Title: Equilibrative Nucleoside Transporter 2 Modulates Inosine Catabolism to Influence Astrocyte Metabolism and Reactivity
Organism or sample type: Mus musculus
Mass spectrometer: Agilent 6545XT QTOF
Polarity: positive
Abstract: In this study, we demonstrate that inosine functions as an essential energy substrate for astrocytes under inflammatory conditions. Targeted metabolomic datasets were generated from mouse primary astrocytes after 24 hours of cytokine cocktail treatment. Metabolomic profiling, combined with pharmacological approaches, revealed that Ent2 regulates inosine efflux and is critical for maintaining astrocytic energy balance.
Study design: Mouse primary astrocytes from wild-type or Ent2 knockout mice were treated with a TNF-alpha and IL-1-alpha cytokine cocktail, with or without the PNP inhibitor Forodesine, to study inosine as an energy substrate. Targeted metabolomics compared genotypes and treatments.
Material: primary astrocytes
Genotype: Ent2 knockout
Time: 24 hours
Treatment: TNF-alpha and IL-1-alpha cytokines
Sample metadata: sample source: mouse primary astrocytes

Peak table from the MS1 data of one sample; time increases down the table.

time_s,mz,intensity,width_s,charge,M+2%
763,195.123,4.2e2,30,-,-
763,222.113,3.5e2,19,-,-
763,465.332,2.5e2,9,-,-
764,110.096,4.2e2,17,-,-
765,241.002,7.7e2,92,-,-
765,139.075,6.3e2,94,-,-
765,125.071,6.0e2,87,-,-
765,101.060,5.7e2,125,-,-
765,83.085,3.2e2,11,-,-
765,96.080,3.4e2,6,-,-
766,137.097,5.1e2,21,-,-
766,239.127,3.2e2,5,-,-
766,88.112,2.3e2,3,-,-
766,138.127,3.7e2,65,-,-
767,132.077,3.4e2,13,-,-
768,109.064,5.6e2,9,-,-
768,108.080,3.0e2,3,-,-
768,111.044,4.4e2,76,-,-
768,159.168,2.6e2,8,-,-
769,253.227,3.1e2,4,-,-
769,195.138,6.0e2,97,-,-
769,79.054,4.7e2,79,-,-
769,155.107,3.8e2,7,-,-
769,213.992,2.8e2,2,-,-
770,253.142,3.4e2,5,-,-
770,393.286,5.0e2,132,-,-
771,141.091,3.4e2,4,-,-
771,463.317,3.4e2,39,-,-
771,436.112,2.7e2,5,-,-
772,124.076,5.9e2,7,-,-
772,181.125,3.9e2,12,-,-
772,114.092,4.2e2,31,-,-
772,198.112,2.6e2,3,-,-
772,465.333,2.2e2,4,-,-
773,112.076,5.3e2,93,-,-
773,84.045,2.6e2,6,-,-
773,169.085,6.3e2,180,-,-
773,95.060,3.0e2,12,-,-
774,81.070,9.5e2,119,-,-
774,112.095,4.8e2,55,-,-
776,83.050,3.7e2,5,-,-
776,82.065,3.7e2,13,-,-
776,96.080,3.4e2,9,-,-
777,195.122,4.3e2,11,-,-
777,169.133,3.3e2,8,-,-
777,245.196,2.4e2,4,-,-
777,110.060,2.2e2,2,-,-
778,152.107,3.0e2,4,-,-
778,159.168,2.4e2,5,-,-
779,253.227,4.2e2,39,-,-
779,239.212,2.6e2,3,-,-
780,97.065,1.3e3,187,-,-
780,437.302,3.7e2,33,-,-
781,100.083,3.8e2,14,-,-
781,198.112,3.3e2,5,-,-
781,180.102,3.2e2,6,-,-
781,239.127,3.2e2,4,-,-
781,102.091,2.9e2,3,-,-
783,136.062,4.8e2,114,-,-
783,110.096,2.8e2,9,-,-
783,114.092,2.8e2,8,-,-
784,55.054,3.8e2,14,-,-
785,123.055,3.4e2,5,-,-
785,141.090,2.9e2,3,-,-
785,320.873,3.3e2,3,-,-
786,214.180,4.5e2,80,-,-
786,152.107,4.0e2,21,-,-
786,85.065,3.4e2,4,-,-
786,170.118,2.9e2,6,-,-
787,193.121,3.2e2,5,-,-
788,245.197,3.4e2,10,-,-
790,124.076,6.3e2,4,-,-
790,251.126,2.9e2,3,-,-
790,320.873,2.7e2,6,-,-
791,142.122,6.2e2,93,-,-
791,255.195,3.0e2,4,-,-
791,94.065,3.2e2,13,-,-
793,82.065,3.3e2,20,-,-
793,211.133,3.1e2,10,-,-
793,213.992,2.9e2,12,-,-
794,117.110,6.8e2,82,-,-
794,413.264,3.6e2,26,-,-
794,128.070,3.9e2,46,-,-
795,463.316,2.8e2,11,-,-
795,195.122,4.5e2,24,-,-
795,108.080,3.6e2,9,-,-
796,245.197,4.0e2,12,-,-
796,290.883,2.6e2,3,-,-
797,55.054,3.6e2,5,-,-
797,110.059,3.4e2,4,-,-
798,111.044,2.9e2,8,-,-
799,110.096,2.8e2,9,-,-
799,465.332,2.7e2,4,-,-
799,253.141,2.6e2,3,-,-
804,102.091,2.9e2,6,-,-
805,155.108,3.2e2,4,-,-
805,128.070,2.8e2,8,-,-
806,437.302,3.0e2,8,-,-
806,109.065,4.2e2,4,-,-
806,100.082,3.7e2,16,-,-
806,110.096,3.6e2,7,-,-
807,55.054,4.4e2,3,-,-
807,137.096,4.1e2,5,-,-
808,138.066,1.3e3,108,-,-
808,115.076,4.4e2,29,-,-
808,463.316,3.3e2,22,-,-
808,168.109,2.5e2,3,-,-
808,184.180,3.3e2,6,-,-
808,132.076,2.8e2,6,-,-
809,211.133,3.1e2,14,-,-
809,82.065,4.0e2,5,-,-
809,123.055,3.7e2,9,-,-
809,152.107,3.1e2,7,-,-
809,138.127,2.8e2,4,-,-
810,170.118,3.0e2,11,-,-
811,180.102,3.6e2,10,-,-
812,108.080,3.0e2,5,-,-
813,112.095,4.9e2,40,-,-
813,437.302,2.7e2,4,-,-
814,128.071,3.0e2,9,-,-
815,94.065,3.6e2,26,-,-
815,96.080,3.4e2,10,-,-
816,55.054,3.5e2,3,-,-
816,110.096,3.7e2,7,-,-
817,184.180,3.9e2,5,-,-
817,146.926,2.9e2,6,-,-
817,124.025,3.6e2,8,-,-
818,118.122,4.7e2,62,-,-
818,169.133,4.3e2,38,-,-
819,100.082,3.5e2,7,-,-
820,109.064,5.4e2,15,-,-
820,159.168,4.2e2,31,-,-
820,75.092,3.1e2,9,-,-
822,176.875,3.5e2,19,-,-
823,195.122,4.2e2,16,-,-
823,245.197,3.3e2,3,-,-
824,437.302,3.2e2,9,-,-
824,253.227,2.6e2,9,-,-
824,356.855,2.5e2,6,-,-
824,372.829,2.7e2,4,-,-
825,85.065,5.1e2,38,-,-
825,222.113,4.1e2,79,-,-
825,108.080,3.2e2,6,-,-
825,102.091,2.6e2,5,-,-
825,124.076,6.6e2,23,-,-
825,463.316,2.5e2,4,-,-
826,138.127,2.9e2,9,-,-
826,152.107,3.2e2,7,-,-
826,170.118,2.5e2,4,-,-
827,118.122,3.9e2,26,-,-
827,485.428,3.2e2,4,-,-
828,162.899,2.5e2,5,-,-
828,180.102,3.0e2,6,-,-
830,143.117,7.4e2,26,-,-
830,184.180,3.2e2,5,-,-
832,79.054,3.1e2,5,-,-
832,107.086,2.8e2,5,-,-
832,152.070,4.8e2,104,-,-
832,153.091,4.5e2,12,-,-
832,449.358,3.3e2,21,-,-
833,97.065,7.4e2,11,-,-
833,78.956,2.4e2,3,-,-
834,96.080,3.8e2,14,-,-
834,101.060,3.6e2,10,-,-
834,265.003,3.3e2,4,-,-
834,75.091,2.8e2,3,-,-
834,110.096,3.8e2,19,-,-
834,113.115,3.8e2,7,-,-
836,123.116,3.1e2,11,-,-
836,82.065,3.6e2,23,-,-
836,162.899,3.4e2,6,-,-
837,119.086,4.1e2,16,-,-
837,274.910,3.0e2,4,-,-
837,184.180,3.0e2,8,-,-
838,79.054,3.9e2,4,-,-
838,95.060,2.8e2,5,-,-
840,94.065,4.4e2,23,-,-
841,153.138,4.6e2,68,-,-
842,73.084,3.5e2,9,-,-
843,183.102,3.1e2,5,-,-
844,129.102,1.0e3,27,-,-
844,115.076,3.7e2,9,-,-
844,425.362,3.1e2,8,-,-
845,174.160,3.2e2,20,-,-
845,119.087,2.8e2,9,-,-
846,74.096,1.1e3,27,-,-
846,82.065,3.5e2,9,-,-
846,153.091,3.0e2,6,-,-
847,198.196,3.9e2,16,-,-
847,79.054,3.0e2,5,-,-
849,123.092,3.2e2,5,-,-
851,485.429,3.9e2,43,-,-
853,91.054,3.6e2,14,-,-
853,78.956,2.8e2,7,-,-
853,97.065,6.5e2,11,-,-
855,101.060,3.1e2,4,-,-
855,217.104,3.0e2,13,-,-
856,119.088,2.2e2,2,-,-
857,153.138,4.3e2,23,-,-
857,388.801,3.2e2,3,-,-
857,99.044,2.7e2,7,-,-
857,109.101,3.0e2,3,-,-
857,195.138,3.0e2,3,-,-
858,184.180,3.2e2,26,-,-
859,483.413,3.3e2,6,-,-
860,110.071,3.3e2,11,-,-
862,118.122,3.3e2,9,-,-
863,152.070,2.8e2,4,-,-
863,195.138,2.7e2,3,-,-
863,81.913,3.7e2,10,-,-
865,82.914,2.9e2,9,-,-
865,120.982,3.5e2,5,-,-
866,113.060,3.0e2,3,-,-
866,139.075,2.7e2,3,-,-
868,142.035,2.9e2,2,-,-
868,125.025,3.3e2,5,-,-
871,195.123,3.3e2,5,-,-
871,388.803,2.8e2,9,-,-
871,94.064,2.7e2,5,-,-
871,77.038,3.1e2,6,-,-
872,124.076,5.6e2,49,-,-
872,97.065,4.7e2,4,-,-
872,95.060,3.1e2,3,-,-
872,263.145,3.1e2,18,-,-
874,91.054,3.0e2,5,-,-
874,222.113,3.8e2,11,-,-
874,82.065,2.9e2,5,-,-
875,162.899,3.8e2,42,-,-
875,112.076,3.2e2,5,-,-
876,152.070,3.9e2,9,-,-
876,158.997,3.5e2,10,-,-
876,119.087,2.9e2,3,-,-
877,82.914,3.7e2,19,-,-
877,101.008,3.3e2,2,-,-
877,125.025,3.0e2,11,-,-
878,121.101,4.0e2,21,-,-
878,195.123,3.5e2,6,-,-
878,139.075,4.6e2,21,-,-
878,110.071,4.2e2,38,-,-
879,109.101,2.6e2,5,-,-
880,217.104,3.3e2,13,-,-
880,140.002,3.0e2,2,-,-
881,113.060,3.0e2,14,-,-
885,96.080,3.9e2,10,-,-
885,169.086,2.7e2,4,-,-
885,241.002,3.3e2,22,-,-
885,156.139,2.7e2,8,-,-
886,97.065,6.8e2,27,-,-
887,485.429,3.2e2,12,-,-
887,274.910,4.0e2,92,-,-
887,93.070,3.4e2,6,-,-
888,142.035,3.4e2,5,-,-
888,393.285,3.5e2,9,-,-
888,101.008,2.9e2,7,-,-
889,109.101,3.7e2,12,-,-
889,184.180,3.7e2,10,-,-
889,123.091,3.3e2,5,-,-
890,117.110,3.9e2,24,-,-
890,195.122,3.1e2,8,-,-
890,195.138,3.4e2,8,-,-
892,82.914,4.6e2,5,-,-
893,425.362,2.5e2,6,-,-
894,94.065,2.8e2,2,-,-
894,101.060,2.7e2,2,-,-
894,162.899,4.5e2,45,-,-
894,121.102,3.5e2,4,-,-
894,156.139,3.2e2,5,-,-
895,118.122,2.7e2,3,-,-
895,222.113,3.8e2,16,-,-
895,78.956,3.6e2,6,-,-
896,153.138,4.0e2,55,-,-
896,139.075,4.2e2,15,-,-
896,391.284,3.4e2,25,-,-
897,241.002,3.4e2,14,-,-
898,139.051,3.3e2,3,-,-
898,263.145,3.1e2,17,-,-
898,195.138,3.1e2,19,-,-
899,195.122,3.8e2,6,-,-
900,124.076,5.4e2,10,-,-
900,82.914,3.4e2,8,-,-
900,155.069,2.7e2,3,-,-
900,149.024,4.0e2,26,-,-
901,81.913,4.5e2,33,-,-
901,101.008,3.5e2,8,-,-
902,112.095,4.6e2,84,-,-
902,113.060,3.2e2,5,-,-
903,112.077,3.5e2,5,-,-
905,149.024,3.3e2,2,-,-
906,104.071,2.7e2,5,-,-
907,101.060,2.9e2,4,-,-
907,99.044,2.7e2,9,-,-
908,109.101,2.6e2,5,-,-
910,391.284,3.2e2,4,-,-
910,123.092,3.2e2,3,-,-
910,149.024,3.9e2,17,-,-
910,184.180,3.6e2,10,-,-
911,180.979,3.2e2,9,-,-
911,142.035,3.8e2,16,-,-
912,82.065,4.3e2,13,-,-
913,112.076,3.7e2,8,-,-
913,119.087,3.6e2,5,-,-
914,117.110,3.9e2,22,-,-
914,91.054,3.6e2,7,-,-
914,93.071,2.9e2,4,-,-
915,195.123,3.7e2,6,-,-
915,77.038,3.0e2,20,-,-
916,180.979,3.4e2,7,-,-
916,115.076,3.0e2,5,-,-
917,124.076,4.5e2,19,-,-
917,139.075,3.6e2,7,-,-
918,225.132,3.9e2,20,-,-
919,125.025,3.8e2,27,-,-
919,119.087,3.0e2,5,-,-
919,139.051,2.2e2,3,-,-
921,393.286,3.1e2,6,-,-
922,263.145,3.1e2,6,-,-
923,96.080,3.3e2,4,-,-
923,78.956,3.2e2,6,-,-
923,391.284,3.0e2,21,-,-
923,140.002,3.5e2,33,-,-
923,94.065,3.0e2,3,-,-
924,77.038,3.4e2,23,-,-
924,425.362,3.1e2,4,-,-
924,113.060,2.9e2,5,-,-
924,81.913,4.5e2,16,-,-
924,195.138,2.7e2,4,-,-
925,217.104,4.1e2,56,-,-
926,97.065,5.4e2,4,-,-
926,123.092,3.0e2,11,-,-
926,91.054,3.0e2,4,-,-
926,449.358,2.4e2,4,-,-
927,94.065,2.5e2,5,-,-
928,82.914,3.3e2,8,-,-
928,99.044,3.2e2,13,-,-
929,112.095,3.8e2,20,-,-
929,153.091,2.8e2,4,-,-
932,97.065,5.8e2,12,-,-
934,118.122,3.0e2,6,-,-
935,124.076,4.8e2,5,-,-
936,121.101,3.4e2,39,-,-
937,195.123,3.1e2,13,-,-
938,195.138,2.9e2,3,-,-
938,162.899,3.0e2,8,-,-
939,119.087,3.7e2,6,-,-
939,113.060,3.6e2,8,-,-
939,90.110,3.1e2,3,-,-
940,81.913,3.9e2,13,-,-
942,115.076,3.1e2,4,-,-
943,91.054,4.4e2,10,-,-
943,139.051,3.2e2,7,-,-
943,123.091,3.2e2,2,-,-
945,393.286,3.4e2,15,-,-
946,109.101,3.3e2,14,-,-
946,169.085,3.0e2,3,-,-
947,184.180,3.9e2,16,-,-
947,153.091,3.0e2,2,-,-
947,93.070,2.6e2,3,-,-
948,162.899,3.9e2,10,-,-
948,125.025,2.8e2,3,-,-
948,55.054,2.7e2,3,-,-
949,118.122,3.7e2,8,-,-
950,121.101,3.5e2,10,-,-
951,189.178,3.2e2,9,-,-
952,97.065,4.9e2,6,-,-
952,81.913,3.9e2,9,-,-
952,142.035,3.5e2,16,-,-
952,78.956,3.3e2,7,-,-
953,217.104,3.7e2,6,-,-
953,115.076,3.1e2,4,-,-
953,119.087,2.5e2,6,-,-
